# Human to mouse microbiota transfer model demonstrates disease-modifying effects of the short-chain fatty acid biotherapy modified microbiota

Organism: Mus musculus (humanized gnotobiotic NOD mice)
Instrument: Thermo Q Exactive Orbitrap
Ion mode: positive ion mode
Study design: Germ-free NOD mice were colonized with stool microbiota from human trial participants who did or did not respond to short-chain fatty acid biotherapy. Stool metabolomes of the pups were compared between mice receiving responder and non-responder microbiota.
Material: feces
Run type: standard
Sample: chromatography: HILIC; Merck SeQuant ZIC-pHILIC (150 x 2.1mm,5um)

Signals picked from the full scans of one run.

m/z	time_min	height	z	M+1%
440.8310	9.59	1.6e5	-	-
166.1078	9.59	1.0e5	-	-
471.3498	9.61	1.8e5	-	-
188.0326	9.61	1.5e5	-	-
352.2533	9.61	9.6e4	-	-
138.0553	9.62	1.8e5	-	-
326.2816	9.62	1.0e5	-	-
702.4962	9.62	9.8e4	-	-
334.8666	9.64	1.5e5	-	-
738.8116	9.64	1.0e5	-	-
208.9391	9.64	9.5e4	-	-
212.1294	9.65	2.6e5	-	-
88.0757	9.65	2.2e5	-	-
694.8481	9.65	1.7e5	-	-
453.4101	9.65	1.5e5	-	-
418.8521	9.65	1.1e5	-	-
349.7670	9.67	4.6e5	-	-
195.0658	9.67	1.0e5	-	-
173.1289	9.69	1.1e5	-	-
187.1083	9.69	1.0e5	-	-
480.8535	9.69	9.0e4	-	-
402.1603	9.70	3.5e5	-	-
212.0679	9.70	1.8e5	-	-
396.2191	9.70	1.3e5	-	-
401.2477	9.70	1.3e5	-	-
884.7953	9.70	1.1e5	-	-
125.1076	9.70	9.9e4	-	-
160.0761	9.72	1.5e5	-	-
118.0501	9.72	1.4e5	-	-
129.9572	9.72	1.3e5	-	-
240.1324	9.72	9.4e4	-	-
340.3280	9.73	1.6e5	-	-
453.2784	9.73	1.3e5	-	-
296.0521	9.75	1.9e5	-	-
414.8509	9.75	1.3e5	-	-
648.8198	9.75	1.1e5	-	-
170.1406	9.75	1.1e5	-	-
294.2071	9.77	1.1e5	-	-
126.0277	9.77	1.0e5	-	-
480.8220	9.77	9.1e4	-	-
212.1371	9.78	2.3e5	-	-
276.0499	9.78	1.5e5	-	-
564.8363	9.78	1.4e5	-	-
358.8940	9.78	1.2e5	-	-
168.0658	9.78	9.8e4	-	-
238.0939	9.80	3.9e5	-	-
292.8769	9.80	1.3e5	-	-
224.1862	9.80	1.1e5	-	-
212.0568	9.81	2.3e5	-	-
137.0600	9.81	1.7e5	-	-
546.7957	9.81	1.4e5	-	-
100.1119	9.83	2.7e5	-	-
343.1545	9.83	1.5e5	-	-
126.0551	9.85	1.1e5	-	-
508.8472	9.86	1.2e5	-	-
99.0555	9.86	9.0e4	-	-
171.1020	9.88	9.2e4	-	-
212.0746	9.89	3.2e5	-	-
212.1232	9.89	2.6e5	-	-
340.3159	9.89	2.1e5	-	-
216.0642	9.89	1.8e5	-	-
358.1152	9.89	1.5e5	-	-
462.8516	9.91	1.6e5	-	-
274.9360	9.91	1.3e5	-	-
136.9501	9.91	9.6e4	-	-
88.0757	9.93	2.4e5	-	-
350.2680	9.93	1.6e5	-	-
163.1333	9.93	1.3e5	-	-
679.5726	9.93	1.2e5	-	-
212.0620	9.94	3.5e5	-	-
121.0135	9.94	3.3e5	-	-
204.0445	9.94	1.5e5	-	-
146.0275	9.94	1.0e5	-	-
89.0711	9.96	3.2e5	-	-
185.0428	9.96	2.6e5	-	-
513.9551	9.96	1.2e5	-	-
172.1700	9.96	1.2e5	-	-
221.1178	9.96	1.1e5	-	-
164.0379	9.97	1.3e5	-	-
352.2534	9.97	1.1e5	-	-
424.0244	9.97	1.1e5	-	-
196.0796	9.99	3.9e5	-	-
340.3030	9.99	3.0e5	-	-
236.1809	9.99	1.8e5	-	-
452.3568	9.99	1.2e5	-	-
128.1073	9.99	1.1e5	-	-
180.1023	9.99	1.0e5	-	-
153.0743	9.99	9.3e4	-	-
189.0741	10.01	3.1e5	-	-
196.0313	10.01	3.0e5	-	-
262.0067	10.01	2.2e5	-	-
167.0919	10.01	2.0e5	-	-
199.2175	10.01	1.8e5	-	-
659.9378	10.01	1.4e5	-	-
236.1913	10.01	1.4e5	-	-
158.0970	10.01	1.3e5	-	-
360.1815	10.01	1.3e5	-	-
429.9713	10.01	1.2e5	-	-
256.1657	10.01	1.2e5	-	-
147.1131	10.01	1.0e5	-	-
